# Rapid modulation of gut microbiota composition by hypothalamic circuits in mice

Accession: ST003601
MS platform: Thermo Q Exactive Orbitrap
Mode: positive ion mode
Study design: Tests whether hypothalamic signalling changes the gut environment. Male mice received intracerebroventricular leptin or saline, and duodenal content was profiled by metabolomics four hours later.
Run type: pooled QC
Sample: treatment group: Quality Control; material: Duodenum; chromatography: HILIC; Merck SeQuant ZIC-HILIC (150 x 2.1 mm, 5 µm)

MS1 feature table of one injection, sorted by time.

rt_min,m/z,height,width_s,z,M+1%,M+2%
3.43,100.0757,1.2e6,16,-,-,-
3.43,320.1271,6.0e5,13,-,-,-
3.43,298.3464,3.6e5,13,-,-,-
3.43,357.2128,2.1e5,19,-,-,-
3.43,714.5062,2.0e5,26,1,45,-
3.43,303.1734,1.5e5,13,-,-,-
3.43,207.0570,1.4e5,16,-,-,-
3.43,698.3531,1.2e5,26,1,31,-
3.43,442.3672,1.2e5,16,-,-,-
3.43,428.3521,9.0e4,16,-,-,-
3.43,401.2028,8.3e4,16,-,-,-
3.43,397.2439,8.2e4,16,-,-,-
3.43,209.1284,7.5e4,10,-,-,-
3.43,227.1023,7.3e4,39,-,-,-
3.43,276.1009,5.1e4,26,-,-,-
3.43,145.1084,4.4e4,62,-,-,-
3.43,130.1226,4.3e4,118,-,-,-
3.49,423.1977,1.1e6,13,1,18,9
3.49,139.0501,1.1e6,10,-,-,-
3.49,240.0356,5.1e5,19,-,-,-
3.49,486.2331,4.0e5,13,1,31,-
3.49,283.1034,3.9e5,13,-,-,-
3.49,190.0709,3.7e5,13,-,-,-
3.49,220.1000,3.4e5,16,-,-,-
3.49,210.1487,3.4e5,13,-,-,-
3.49,104.0528,2.9e5,16,-,-,-
3.49,176.0375,1.4e5,26,-,-,-
3.49,716.5210,9.8e4,29,-,-,-
3.49,373.2078,4.7e4,13,-,-,-
3.54,148.0602,9.4e4,23,-,-,-
3.54,240.1591,9.3e4,16,-,-,-
3.60,366.3361,1.2e6,10,-,-,-
3.60,353.0831,1.1e6,17,1,12,-
3.60,368.3518,1.0e6,13,1,25,-
3.60,180.1381,5.5e5,17,1,12,-
3.60,83.0578,4.9e5,17,-,-,-
3.60,370.3676,4.8e5,13,-,-,-
3.60,272.1237,2.7e5,16,-,-,-
3.60,454.2654,2.2e5,17,-,-,-
3.60,228.1956,2.0e5,29,-,-,-
3.60,126.0661,1.8e5,16,-,-,-
3.60,395.1666,8.5e4,10,-,-,-
3.60,256.2995,8.2e4,13,-,-,-
3.60,162.1277,7.7e4,17,-,-,-
3.60,134.0266,7.3e4,23,-,-,-
3.60,181.0719,4.0e4,62,-,-,-
3.60,199.1805,3.7e4,69,-,-,-
3.60,141.0658,3.2e4,56,-,-,-
3.65,146.9803,1.2e6,140,-,-,-
3.65,100.0756,1.1e6,17,-,-,-
3.65,74.0964,9.8e5,56,1,6,-
3.65,464.2821,6.5e5,49,1,30,-
3.65,67.0418,3.4e5,27,-,-,-
3.65,690.5064,3.2e5,30,1,39,15
3.65,98.0600,3.2e5,281,-,-,-
3.65,140.0705,3.2e5,13,-,-,-
3.65,718.5374,2.7e5,33,1,51,12
3.65,320.2944,2.5e5,13,-,-,-
3.65,256.2631,2.1e5,13,-,-,-
3.65,367.2375,2.1e5,13,-,-,-
3.65,358.3308,1.7e5,20,-,-,-
3.65,343.1970,1.5e5,17,-,-,-
3.65,148.0474,1.4e5,17,-,-,-
3.65,331.1607,1.1e5,13,-,-,-
3.65,240.1228,1.1e5,17,-,-,-
3.65,533.3255,1.0e5,36,1,35,-
3.65,517.3473,9.2e4,43,-,-,-
3.65,302.1707,6.8e4,20,-,-,-
3.65,486.2918,6.8e4,17,-,-,-
3.65,102.0371,6.2e4,13,-,-,-
3.65,220.1694,5.4e4,23,-,-,-
3.65,512.2673,5.0e4,33,-,-,-
3.65,286.1396,4.8e4,36,-,-,-
3.65,148.0506,4.6e4,17,-,-,-
3.65,105.9534,4.2e4,59,-,-,-
3.65,156.0720,4.0e4,164,-,-,-
3.65,132.0656,3.1e4,56,-,-,-
3.65,355.3397,2.8e4,49,-,-,-
3.65,135.0791,2.8e4,53,-,-,-
3.65,269.1071,2.5e4,20,-,-,-
3.71,647.3387,5.9e5,20,1,31,-
3.71,125.0961,4.0e5,20,-,-,-
3.71,131.0161,2.8e5,13,-,-,-
3.71,257.1128,2.5e5,13,-,-,-
3.71,115.0502,2.5e5,13,-,-,-
3.71,83.0805,2.2e5,30,-,-,-
3.71,151.0464,1.2e5,17,-,-,-
3.71,651.3464,1.1e5,17,-,-,-
3.71,240.1955,1.1e5,10,-,-,-
3.71,110.0600,7.8e4,20,-,-,-
3.71,294.2272,7.4e4,245,-,-,-
3.71,149.0401,7.1e4,17,-,-,-
3.71,193.1698,5.6e4,14,-,-,-
3.71,189.0690,5.1e4,13,-,-,-
3.71,401.2388,4.0e4,23,-,-,-
3.71,99.0552,2.9e4,98,-,-,-
3.71,123.0916,2.4e4,37,-,-,-
3.76,428.3884,1.1e6,14,1,30,-
3.76,234.0792,6.2e5,17,-,-,-
3.76,306.1114,3.0e5,20,-,-,-
3.76,154.1225,2.9e5,17,-,-,-
3.76,228.2320,2.8e5,10,-,-,-
3.76,194.1175,2.7e5,23,-,-,-
3.76,152.1069,2.5e5,27,-,-,-
3.76,251.1058,1.0e5,14,-,-,-
3.76,369.2163,5.2e4,10,-,-,-
3.76,316.1864,5.0e4,33,-,-,-
3.76,522.2855,4.9e4,30,-,-,-
3.76,664.3654,4.0e4,23,-,-,-
3.76,73.0761,2.7e4,56,-,-,-
3.82,414.3726,8.5e5,13,-,-,-
3.82,221.1105,6.1e5,13,-,-,-
3.82,426.3725,2.3e5,17,1,34,-
3.82,446.2242,2.3e5,17,1,21,-
3.82,289.2271,1.6e5,13,-,-,-
3.82,144.1747,1.5e5,13,-,-,-
3.82,498.3246,8.2e4,27,-,-,-
3.82,412.3571,7.8e4,17,-,-,-
3.82,212.1280,3.8e4,17,-,-,-
3.88,402.1977,1.0e5,13,-,-,-
3.88,286.1758,9.0e4,17,-,-,-
3.88,428.3519,6.4e4,13,-,-,-
3.93,100.0756,1.0e6,20,-,-,-
3.93,102.0913,5.9e5,17,-,-,-
3.93,482.2932,5.8e5,49,1,28,-
3.93,79.0291,3.9e5,13,-,-,-
3.93,416.3884,3.4e5,10,-,-,-
3.93,232.1806,3.1e5,10,-,-,-
3.93,326.2071,1.2e5,17,-,-,-
3.93,196.1332,6.9e4,40,-,-,-
3.93,224.1071,5.8e4,43,-,-,-
3.93,183.0765,5.6e4,13,-,-,-
3.93,196.1079,4.7e4,20,-,-,-
3.93,129.3309,4.5e4,33,-,-,-
3.93,534.3568,4.4e4,20,-,-,-
3.93,205.1700,4.3e4,13,-,-,-
3.93,420.3316,4.0e4,46,-,-,-
3.93,442.2656,3.7e4,30,-,-,-
3.93,350.1376,3.7e4,27,-,-,-
3.93,316.1500,3.4e4,13,-,-,-
3.93,221.1034,2.7e4,13,-,-,-
3.93,97.0396,2.6e4,23,-,-,-
3.93,222.1346,2.6e4,27,-,-,-
3.98,144.0655,1.9e5,62,-,-,-
3.98,196.1696,8.1e4,10,-,-,-
3.98,403.1640,6.6e4,16,-,-,-
3.98,179.1541,5.7e4,20,-,-,-
3.98,414.2340,5.0e4,40,-,-,-
3.98,164.1434,4.2e4,20,-,-,-
3.98,440.2500,3.6e4,26,-,-,-
3.98,195.1129,2.4e4,23,-,-,-
3.98,230.2112,2.4e4,16,-,-,-
4.04,175.1263,9.4e5,13,-,-,-
4.04,155.1542,2.1e5,10,-,-,-
4.04,580.2428,9.8e4,20,-,-,-
4.04,545.2931,7.6e4,16,-,-,-
4.04,211.1076,6.2e4,16,-,-,-
4.04,562.3191,5.7e4,13,-,-,-
4.10,122.0964,1.1e6,29,1,7,-
4.10,226.1227,6.7e5,13,-,-,-
4.10,514.2834,2.6e5,20,1,25,-
4.10,83.0803,2.3e5,29,-,-,-
4.10,531.3418,1.1e5,13,-,-,-
4.10,531.3509,7.9e4,13,-,-,-
4.10,601.3181,4.5e4,20,-,-,-
4.10,213.1228,3.9e4,33,-,-,-
4.10,384.1861,2.9e4,16,-,-,-
4.10,224.1392,2.7e4,26,-,-,-
4.15,496.2720,3.8e5,20,1,25,-
4.15,180.1382,3.1e5,16,-,-,-
4.15,173.1324,2.9e5,13,-,-,-
4.15,222.1851,2.7e5,16,-,-,-
4.15,196.1120,1.6e5,13,-,-,-
4.15,186.2216,1.3e5,29,-,-,-
4.15,661.3185,8.1e4,23,1,47,-
4.15,499.2910,5.2e4,72,-,-,-
4.15,227.1389,4.3e4,43,-,-,-
4.20,165.1273,8.4e4,16,-,-,-
4.20,142.1591,4.8e4,13,-,-,-
4.20,310.0587,4.1e4,13,-,-,-
4.20,154.0974,2.9e4,20,-,-,-
4.20,149.0760,2.6e4,36,-,-,-
4.26,312.1913,8.6e5,16,1,15,-
4.26,534.3086,3.4e5,16,1,30,-
4.26,139.0499,1.7e5,10,-,-,-
4.26,375.1870,1.6e5,13,-,-,-
4.26,496.3267,1.5e5,16,-,-,-
4.26,104.0528,1.5e5,13,-,-,-
4.26,387.1872,1.2e5,13,-,-,-
4.26,326.1092,1.1e5,13,-,-,-
4.26,229.1181,9.3e4,19,-,-,-
4.26,247.1287,8.3e4,16,-,-,-
4.26,513.3531,8.1e4,19,-,-,-
4.26,239.1388,6.4e4,13,-,-,-
4.26,432.4200,5.4e4,13,-,-,-
4.26,788.5424,5.4e4,23,-,-,-
4.26,243.1492,4.9e4,13,-,-,-
4.26,478.2607,4.7e4,26,-,-,-
4.26,293.1856,3.7e4,13,-,-,-
4.26,329.1814,3.5e4,13,-,-,-
